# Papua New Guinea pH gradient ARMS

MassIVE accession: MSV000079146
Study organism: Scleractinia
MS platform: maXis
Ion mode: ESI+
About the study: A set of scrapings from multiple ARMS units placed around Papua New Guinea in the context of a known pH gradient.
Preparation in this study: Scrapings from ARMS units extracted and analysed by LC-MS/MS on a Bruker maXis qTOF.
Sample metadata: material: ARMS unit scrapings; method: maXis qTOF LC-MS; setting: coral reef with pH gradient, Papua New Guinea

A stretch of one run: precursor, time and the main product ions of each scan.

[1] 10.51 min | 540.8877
peak_mz: [129.987,130.990,158.962,173.076,174.942,192.029,200.952,201.956,226.949,283.279,317.174,339.156,403.182,407.241]
h: [14,16,20,14,13,14,100,14,52,13,12,17,13,15]

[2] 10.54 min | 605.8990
peak_mz: [158.965,176.930,197.975,200.950,226.953,265.962,294.958,301.014,336.920,528.250,561.495,574.878,603.376,603.469]
h: [26,12,10,100,34,30,10,14,19,10,11,11,13,14]

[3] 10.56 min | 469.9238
peak_mz: [129.984,130.967,158.963,197.968,198.952,200.950,300.907,331.173,338.951,345.101,350.956,402.843,428.179,451.243]
h: [74,23,36,13,15,100,27,18,14,16,15,16,19,14]

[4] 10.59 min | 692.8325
peak_mz: [129.987,135.004,158.963,200.952,216.922,218.925,226.948,265.958,294.942,362.931,404.906,420.880,430.914,447.921]
h: [18,16,42,39,56,17,100,17,20,34,16,26,26,18]

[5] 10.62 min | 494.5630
peak_mz: [158.959,176.062,200.954,216.926,226.946,242.285,270.312,294.945,305.176,329.250,409.248,460.306,479.586,494.563]
h: [12,15,13,22,19,12,13,15,12,11,12,11,13,100]

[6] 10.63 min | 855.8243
peak_mz: [158.960,226.948,227.959,362.921,363.927,377.325,379.904,446.899,447.902,514.866,573.856,600.831,608.877,614.173]
h: [24,100,19,25,18,19,29,31,25,21,21,20,20,19]

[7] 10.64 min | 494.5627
peak_mz: [90.980,158.963,190.864,200.953,216.922,226.949,230.065,251.129,269.137,270.304,360.142,433.167,449.278,494.564]
h: [11,20,9,11,22,29,11,13,10,12,13,15,10,100]

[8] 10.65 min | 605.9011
peak_mz: [128.957,129.986,158.963,200.951,201.947,226.953,227.949,236.139,265.957,266.963,303.148,401.932,461.317,540.260]
h: [20,30,43,100,17,86,18,22,33,25,18,18,17,23]

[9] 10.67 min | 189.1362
peak_mz: [86.055,106.063,121.086,134.096,135.102,138.088,146.089,148.117,149.121,160.108,172.112,174.112,175.118,175.201]
h: [12,16,11,100,23,13,16,19,66,15,12,15,18,17]

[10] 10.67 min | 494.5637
peak_mz: [129.988,158.963,184.899,194.082,218.921,219.967,226.953,242.281,270.322,357.155,359.227,381.310,441.226,494.569]
h: [8,15,13,10,9,12,22,8,11,13,12,9,9,100]

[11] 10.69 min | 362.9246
peak_mz: [90.988,91.989,123.130,139.116,148.124,158.979,159.986,195.025,226.973,230.080,235.152,275.084,344.275,346.254]
h: [36,17,13,14,13,100,29,15,18,58,15,23,14,15]

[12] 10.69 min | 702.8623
peak_mz: [49.911,158.978,185.145,226.974,227.980,228.973,294.970,295.976,362.963,430.959,437.926,498.961,566.948]
h: [4,10,4,100,9,3,20,5,48,19,3,6,4]

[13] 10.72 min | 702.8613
peak_mz: [158.980,226.972,227.976,294.965,352.928,362.963,363.962,425.166,430.955,498.951]
h: [9,100,5,13,3,32,5,3,19,6]

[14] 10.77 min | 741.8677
peak_mz: [129.987,160.972,200.948,226.950,243.935,265.958,268.939,336.923,362.928,404.920,472.912,491.205,495.271,514.883]
h: [15,15,32,100,15,41,15,34,28,33,20,16,18,21]

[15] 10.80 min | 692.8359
peak_mz: [158.962,200.947,216.921,226.948,286.950,289.234,352.883,362.924,381.325,404.914,412.193,420.860,479.799,498.901]
h: [19,16,30,100,14,17,29,31,16,20,14,15,16,12]

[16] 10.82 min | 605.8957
peak_mz: [129.986,158.964,200.950,226.950,243.949,264.928,265.961,335.161,361.170,362.935,365.240,405.924,438.077,551.316]
h: [19,45,100,81,18,17,70,20,17,16,19,24,18,23]

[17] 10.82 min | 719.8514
peak_mz: [159.965,202.989,226.952,242.926,243.941,265.952,294.939,310.906,362.925,430.917,431.913,447.908,561.380,585.450]
h: [15,15,100,22,19,19,19,35,48,15,16,37,14,19]

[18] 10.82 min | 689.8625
peak_mz: [226.950,294.937,336.915,362.916,373.367,378.887,404.909,420.885,430.923,469.923,472.892,473.905,566.906,619.515]
h: [100,28,33,39,34,28,28,70,69,40,31,38,37,39]

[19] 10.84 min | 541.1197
peak_mz: [129.989,158.965,171.889,174.937,197.982,200.952,222.951,226.946,252.873,263.117,270.972,371.209,401.230,541.118]
h: [12,15,14,17,13,86,13,30,17,14,12,15,17,100]

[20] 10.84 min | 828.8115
peak_mz: [158.961,226.949,295.949,352.897,362.920,404.911,418.929,420.886,422.875,430.923,488.866,504.856,540.894,608.869]
h: [24,100,20,19,41,21,22,24,34,28,27,21,21,18]

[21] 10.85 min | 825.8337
peak_mz: [107.046,148.962,158.963,226.951,336.926,352.896,362.925,401.941,404.894,420.882,430.921,515.930,566.878,696.813]
h: [22,18,40,100,18,34,29,22,19,33,30,20,21,17]

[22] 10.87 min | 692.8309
peak_mz: [158.962,200.953,216.920,218.923,226.949,227.958,336.922,339.913,352.896,353.928,362.927,420.902,472.993,489.906]
h: [34,24,25,16,100,17,25,16,18,17,23,16,17,17]

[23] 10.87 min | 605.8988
peak_mz: [158.962,198.954,200.952,226.948,235.130,243.942,265.959,267.018,268.940,336.927,375.947,476.875,480.947,535.312]
h: [47,15,63,100,16,15,67,15,16,31,19,15,15,15]

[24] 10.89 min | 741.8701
peak_mz: [200.950,226.947,265.955,287.791,293.096,332.916,336.924,337.933,352.901,362.931,401.925,404.915,430.911,469.929]
h: [20,61,43,15,18,15,100,16,16,21,31,45,18,22]

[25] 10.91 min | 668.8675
peak_mz: [158.961,200.949,226.949,270.971,295.941,362.924,430.912,431.945,498.905,499.912,566.887,568.896,634.871,665.473]
h: [16,10,100,9,13,17,46,9,18,8,18,9,22,12]

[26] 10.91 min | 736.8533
peak_mz: [158.964,200.956,226.948,294.935,327.895,362.925,367.078,430.911,498.889,566.888,567.881,634.874,669.580,702.865]
h: [32,19,100,21,16,67,19,60,26,47,18,38,18,35]

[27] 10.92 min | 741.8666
peak_mz: [197.978,200.953,226.947,265.959,268.960,305.128,336.927,362.925,393.208,393.295,394.286,401.938,404.913,472.897]
h: [33,39,100,65,23,23,45,52,21,23,22,61,41,24]

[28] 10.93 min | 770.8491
peak_mz: [108.020,158.958,226.949,227.950,228.942,294.936,362.925,363.936,401.938,430.910,432.919,498.898,566.901,634.878]
h: [5,6,100,7,6,23,72,9,7,39,8,13,8,6]

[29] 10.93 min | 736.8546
peak_mz: [158.964,226.949,362.923,364.235,364.911,401.917,430.914,447.927,464.882,498.911,566.883,634.873,700.940,702.875]
h: [31,100,53,14,14,13,43,14,18,27,13,32,13,17]

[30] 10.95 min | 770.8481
peak_mz: [158.964,226.949,257.992,294.936,362.924,364.935,430.912,498.899,566.883,728.815]
h: [10,100,3,18,50,3,40,5,5,3]

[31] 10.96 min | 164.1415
peak_mz: [104.051,107.072,115.060,120.080,121.073,122.096,124.076,134.094,135.102,136.106,146.094,148.111,149.118,164.143]
h: [9,11,8,25,7,6,8,47,100,17,10,18,27,26]

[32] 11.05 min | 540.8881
peak_mz: [132.986,135.002,158.964,200.950,201.957,209.074,226.950,241.014,293.135,294.933,298.915,310.918,378.914,538.571]
h: [11,11,29,100,24,13,70,11,14,10,11,12,10,12]

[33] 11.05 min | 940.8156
peak_mz: [226.952,265.968,294.935,362.925,430.918,566.889,569.255,624.857,634.898,702.886,716.329,838.861,870.338,874.330]
h: [100,15,15,30,21,27,13,15,25,19,19,14,15,15]

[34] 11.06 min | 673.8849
peak_mz: [129.987,158.964,200.951,218.934,226.951,265.961,309.193,327.151,336.926,362.928,379.915,393.159,404.910,426.155]
h: [24,16,37,12,100,21,13,14,39,30,12,15,21,12]

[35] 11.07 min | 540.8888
peak_mz: [135.002,158.969,197.976,200.952,226.950,230.942,255.131,265.962,267.967,268.964,270.969,304.973,336.928,469.932]
h: [15,29,14,100,59,12,16,49,13,14,12,14,44,15]

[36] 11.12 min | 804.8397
peak_mz: [158.965,226.951,227.954,294.937,362.929,378.977,393.243,430.916,498.912,530.861,531.013,566.904,770.855,801.696]
h: [31,100,20,12,18,12,12,20,24,14,12,32,23,14]

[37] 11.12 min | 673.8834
peak_mz: [129.988,158.962,199.990,200.951,226.952,243.937,265.961,266.968,279.158,317.203,336.932,352.913,362.936,375.911]
h: [59,20,19,97,100,17,70,17,17,19,28,19,26,20]

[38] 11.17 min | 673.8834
peak_mz: [129.987,135.006,158.961,200.950,226.949,265.960,336.924,363.087,378.317,393.308,404.097,430.912,443.035,474.889]
h: [21,16,29,95,95,100,38,20,16,16,20,29,17,17]

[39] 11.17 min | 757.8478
peak_mz: [129.985,135.050,226.952,294.942,394.047,420.869,430.909,472.904,488.879,490.873,498.890,524.719,744.837,755.439]
h: [25,20,100,32,22,21,53,25,32,24,34,22,21,69]

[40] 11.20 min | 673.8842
peak_mz: [158.960,197.974,200.951,226.950,227.954,265.961,268.974,304.144,310.914,336.925,356.868,378.996,438.849,672.228]
h: [21,21,73,100,13,27,15,20,14,55,13,17,14,13]

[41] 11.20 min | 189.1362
peak_mz: [132.952,134.095,134.116,135.093,149.118,150.124,160.114,163.127,173.092,174.127,175.111,175.137,187.127,189.134]
h: [15,100,12,40,46,14,16,15,17,14,13,14,13,25]

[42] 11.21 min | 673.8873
peak_mz: [158.964,200.954,226.951,227.954,228.957,242.929,265.962,266.966,313.339,336.931,362.929,405.013,406.894,430.921]
h: [30,81,81,17,18,29,100,18,18,53,33,20,19,35]

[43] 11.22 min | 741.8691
peak_mz: [90.981,158.964,200.954,226.950,228.953,242.924,265.965,294.937,336.929,362.927,401.936,404.914,430.915,651.867]
h: [19,27,42,100,20,35,40,21,55,36,41,21,19,19]

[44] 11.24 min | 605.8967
peak_mz: [129.988,130.013,158.965,200.952,208.946,226.952,235.129,243.951,265.961,294.938,329.255,336.930,362.926,447.899]
h: [10,10,17,100,10,37,11,10,61,12,10,15,10,11]

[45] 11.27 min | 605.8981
peak_mz: [106.955,129.989,158.964,200.953,226.953,242.929,250.158,265.962,268.947,339.251,353.047,379.918,447.917,532.857]
h: [20,25,39,99,100,16,16,66,18,14,14,13,13,13]

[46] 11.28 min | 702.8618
peak_mz: [158.980,226.975,294.970,362.964,430.960]
h: [8,100,14,22,11]

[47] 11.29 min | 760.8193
peak_mz: [90.988,147.012,158.979,216.951,226.976,294.965,336.957,352.931,362.971,430.953,431.957,472.948,570.934,662.960]
h: [16,17,17,27,100,18,33,48,16,20,16,34,18,19]

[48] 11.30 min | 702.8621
peak_mz: [158.977,226.972,227.979,228.980,294.963,362.961,430.956,432.965,498.959]
h: [13,100,5,4,11,30,23,4,5]

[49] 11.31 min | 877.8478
peak_mz: [226.971,264.216,294.961,336.962,362.955,378.940,401.970,404.943,430.962,469.974,472.944,537.985,540.952,574.106]
h: [100,19,14,32,21,16,39,16,29,48,34,18,42,18]

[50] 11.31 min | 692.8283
peak_mz: [200.971,216.945,226.970,227.972,289.192,294.961,333.265,336.955,352.931,354.065,354.923,362.968,420.933,540.943]
h: [19,19,100,20,14,14,15,16,14,18,27,28,18,21]

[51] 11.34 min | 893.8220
peak_mz: [158.964,226.949,336.934,401.946,430.918,469.923,498.903,556.862,566.922,624.843,626.066,626.833,759.902,760.797]
h: [27,100,17,18,16,19,15,33,20,17,15,16,17,22]

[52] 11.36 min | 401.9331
peak_mz: [95.084,129.985,132.986,158.966,198.957,200.956,230.062,239.087,264.194,269.072,283.270,335.213,347.201,355.231]
h: [19,100,16,16,19,16,13,13,18,17,18,14,18,13]

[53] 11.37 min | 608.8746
peak_mz: [129.966,134.977,158.937,197.947,200.918,201.919,226.913,243.906,265.917,270.927,336.871,336.908,339.114,362.867]
h: [12,13,20,22,100,19,50,14,32,13,17,18,16,19]

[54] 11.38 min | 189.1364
peak_mz: [109.058,134.074,135.076,149.098,150.101,157.060,160.062,160.082,161.076,173.083,174.093,175.050,175.111,176.065]
h: [12,100,10,58,9,6,12,11,12,13,11,5,12,10]

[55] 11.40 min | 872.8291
peak_mz: [158.935,226.912,294.891,362.864,430.839,498.819,511.275,537.831,566.794,605.797,702.746,704.759,770.731,838.714]
h: [17,100,29,46,25,43,17,17,34,18,20,16,20,16]

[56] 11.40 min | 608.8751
peak_mz: [158.939,200.918,226.911,227.922,249.126,265.915,268.918,281.115,336.868,362.864,404.844,406.929,446.825,472.827]
h: [31,69,69,20,17,100,25,19,85,20,37,18,18,18]

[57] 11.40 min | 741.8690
peak_mz: [200.918,226.912,265.921,309.928,333.886,336.872,362.866,401.871,404.848,406.814,430.841,470.750,566.783,600.499]
h: [28,100,80,16,16,49,23,20,21,18,37,16,32,17]

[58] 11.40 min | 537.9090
peak_mz: [129.967,158.932,197.939,198.918,200.917,226.913,242.886,243.017,265.917,291.126,298.881,449.244,467.160,482.288]
h: [45,27,22,17,100,33,22,14,14,15,13,13,15,15]

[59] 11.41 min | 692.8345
peak_mz: [158.937,197.937,216.882,226.911,227.912,260.138,270.939,280.248,311.239,352.838,362.861,404.846,430.837,431.844]
h: [33,18,77,100,24,19,17,19,22,30,24,22,21,21]

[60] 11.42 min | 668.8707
peak_mz: [158.961,226.949,226.989,227.953,311.288,326.905,362.926,396.903,411.293,430.912,447.919,498.899,566.900,634.880]
h: [23,100,10,11,10,11,42,11,11,72,10,19,29,17]

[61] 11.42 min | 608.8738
peak_mz: [129.983,135.001,142.942,158.960,200.031,200.950,226.953,242.919,243.937,249.151,251.118,265.958,336.927,380.910]
h: [26,16,14,29,15,100,63,16,16,16,23,36,23,20]

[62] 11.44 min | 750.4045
peak_mz: [200.949,328.884,362.934,404.914,422.869,430.917,472.904,707.206,709.379,709.547,710.383,711.381,712.377,713.388]
h: [11,6,5,5,5,5,5,8,100,6,80,82,19,8]

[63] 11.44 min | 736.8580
peak_mz: [158.965,226.950,226.982,228.954,294.936,362.924,430.911,498.904,517.459,566.889,634.892,666.845,702.862,734.180]
h: [27,100,15,13,24,55,75,37,15,22,17,15,27,14]

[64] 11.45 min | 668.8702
peak_mz: [160.968,226.953,265.964,294.935,338.932,362.922,430.913,434.896,437.173,498.901,536.994,566.889,567.922,634.873]
h: [11,100,11,25,13,57,48,9,10,13,11,12,10,11]

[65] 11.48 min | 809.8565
peak_mz: [158.967,226.950,265.963,333.956,336.916,362.931,401.931,430.912,469.940,472.915,498.907,540.894,566.882,582.958]
h: [17,100,18,15,16,16,22,56,32,18,29,37,17,16]

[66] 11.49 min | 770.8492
peak_mz: [158.963,226.950,227.957,294.938,362.926,364.934,430.914,431.928,432.905,498.900,498.952,566.898,567.890,634.869]
h: [13,100,6,10,45,5,42,4,8,6,3,6,5,7]

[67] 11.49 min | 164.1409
peak_mz: [107.067,109.076,110.074,119.068,120.080,132.086,134.096,135.103,136.111,145.082,146.093,148.110,149.119,164.139]
h: [13,16,13,12,31,13,95,100,23,10,11,19,37,42]

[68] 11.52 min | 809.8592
peak_mz: [129.982,158.963,226.950,265.962,294.939,336.924,362.930,404.916,469.925,472.899,498.894,558.874,562.483,608.867]
h: [20,53,100,73,28,47,27,25,33,26,43,20,23,27]

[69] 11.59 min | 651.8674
peak_mz: [158.964,174.936,226.948,243.939,264.155,265.958,294.943,312.080,315.036,336.935,362.929,378.906,430.906,459.886]
h: [18,18,100,40,13,22,12,12,12,15,22,14,13,17]

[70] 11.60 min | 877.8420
peak_mz: [226.949,294.935,362.925,363.929,401.936,404.919,430.913,469.929,472.905,498.892,537.902,566.897,605.911,760.880]
h: [100,22,35,19,23,36,48,33,36,21,25,18,17,18]

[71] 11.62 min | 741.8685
peak_mz: [200.951,226.949,227.952,265.961,294.935,336.926,362.930,385.329,401.937,404.917,434.888,447.905,472.914,566.882]
h: [72,100,43,62,31,35,24,20,35,45,28,19,22,23]

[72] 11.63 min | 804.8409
peak_mz: [158.961,226.948,227.955,228.947,310.905,362.924,364.922,430.916,431.919,498.903,634.874,636.878,702.869,801.676]
h: [20,100,14,13,15,71,14,29,13,39,17,13,15,12]

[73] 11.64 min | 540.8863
peak_mz: [158.959,160.965,174.933,197.972,200.950,226.948,242.920,265.958,266.961,336.926,339.033,362.923,430.904,439.325]
h: [17,21,16,19,72,70,15,26,35,100,15,29,16,15]

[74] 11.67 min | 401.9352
peak_mz: [90.977,129.986,158.968,159.099,163.125,226.946,230.051,232.059,265.964,269.036,304.116,331.181,347.141,387.199]
h: [15,100,8,9,10,17,24,16,12,9,15,15,13,18]

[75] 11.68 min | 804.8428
peak_mz: [158.956,226.947,362.923,381.300,430.906,431.913,431.983,472.900,498.900,566.897,634.876,639.884,702.845,702.875]
h: [18,100,43,11,26,11,14,11,20,29,22,12,21,17]

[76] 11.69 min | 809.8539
peak_mz: [200.945,226.947,242.910,265.960,333.955,336.928,362.924,363.912,401.938,404.908,410.181,430.908,472.893,566.871]
h: [23,100,14,24,22,22,64,14,22,23,15,23,28,16]

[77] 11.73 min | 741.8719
peak_mz: [200.954,226.950,242.921,265.961,294.920,336.929,362.921,363.920,381.294,404.912,430.916,469.921,472.899,582.865]
h: [40,100,31,40,17,51,34,17,22,49,20,42,22,19]

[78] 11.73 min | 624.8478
peak_mz: [158.964,200.952,216.921,218.925,226.949,227.956,270.977,282.959,293.112,336.922,337.192,446.286,587.052,622.250]
h: [21,19,20,19,100,21,17,14,16,18,18,14,14,14]

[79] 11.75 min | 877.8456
peak_mz: [226.951,294.939,362.921,401.927,430.929,469.926,472.904,498.904,537.909,540.893,566.884,568.902,582.872,638.878]
h: [100,17,28,18,13,39,21,14,14,23,13,18,15,15]

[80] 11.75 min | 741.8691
peak_mz: [195.102,200.949,201.953,226.951,265.964,267.972,294.936,336.932,362.921,401.936,404.919,430.912,498.892,643.838]
h: [24,21,23,100,51,17,33,40,37,31,34,27,30,17]

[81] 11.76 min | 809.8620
peak_mz: [150.123,158.963,197.969,226.951,265.956,268.963,294.931,311.131,401.937,402.939,404.908,469.920,469.959,540.881]
h: [43,40,25,100,59,24,40,26,54,25,37,56,29,35]

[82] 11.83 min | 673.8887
peak_mz: [129.986,160.969,197.981,200.954,226.951,228.958,265.963,336.930,362.928,404.928,430.906,447.902,498.903,515.888]
h: [26,18,20,42,100,23,55,41,29,22,19,21,28,23]

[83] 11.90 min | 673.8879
peak_mz: [158.960,200.951,226.952,265.963,267.970,311.933,333.947,334.959,336.848,336.931,379.916,401.929,404.917,424.161]
h: [25,39,100,37,14,14,14,15,15,55,16,14,15,15]

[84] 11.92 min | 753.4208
peak_mz: [158.966,200.953,226.951,228.951,265.967,294.944,325.036,393.316,401.956,430.914,685.438,686.445,709.380,712.487]
h: [16,14,38,17,22,22,13,13,14,43,100,54,22,13]

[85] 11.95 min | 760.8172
peak_mz: [135.001,158.967,200.950,226.951,265.962,294.940,311.145,362.933,363.937,393.289,404.921,430.949,462.191,498.904]
h: [17,20,32,100,28,56,20,24,19,25,27,20,18,31]

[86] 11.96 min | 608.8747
peak_mz: [129.985,158.962,200.949,226.952,265.965,270.987,336.930,362.923,401.942,404.904,447.897,472.927,473.917,540.883]
h: [19,27,42,72,56,22,100,34,48,45,23,18,23,19]

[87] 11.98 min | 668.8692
peak_mz: [158.961,226.949,284.286,294.934,295.947,362.924,363.919,430.908,432.928,465.206,498.895,566.889,634.866,665.429]
h: [33,100,10,31,9,56,15,73,9,10,32,20,23,10]

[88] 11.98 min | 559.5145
peak_mz: [147.003,216.920,218.917,226.948,271.173,331.153,336.940,337.071,353.183,357.144,366.898,410.908,557.940,559.513]
h: [5,18,6,19,5,5,5,6,5,5,5,5,4,100]

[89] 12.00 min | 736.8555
peak_mz: [218.923,226.948,294.931,362.920,430.907,431.917,463.888,498.892,558.860,566.890,570.867,634.872,678.938,702.858]
h: [17,84,22,100,90,29,18,39,20,53,19,52,18,18]

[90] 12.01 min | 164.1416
peak_mz: [94.061,105.073,119.068,120.081,121.084,122.095,134.093,135.102,136.102,137.066,146.096,148.109,149.116,164.140]
h: [11,10,9,12,22,11,79,100,10,10,10,18,27,21]

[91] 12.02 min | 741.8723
peak_mz: [200.951,226.950,228.961,242.922,265.958,294.937,333.954,336.921,362.921,401.934,404.909,430.899,472.888,476.884]
h: [32,86,27,41,100,25,21,43,52,27,41,20,19,21]
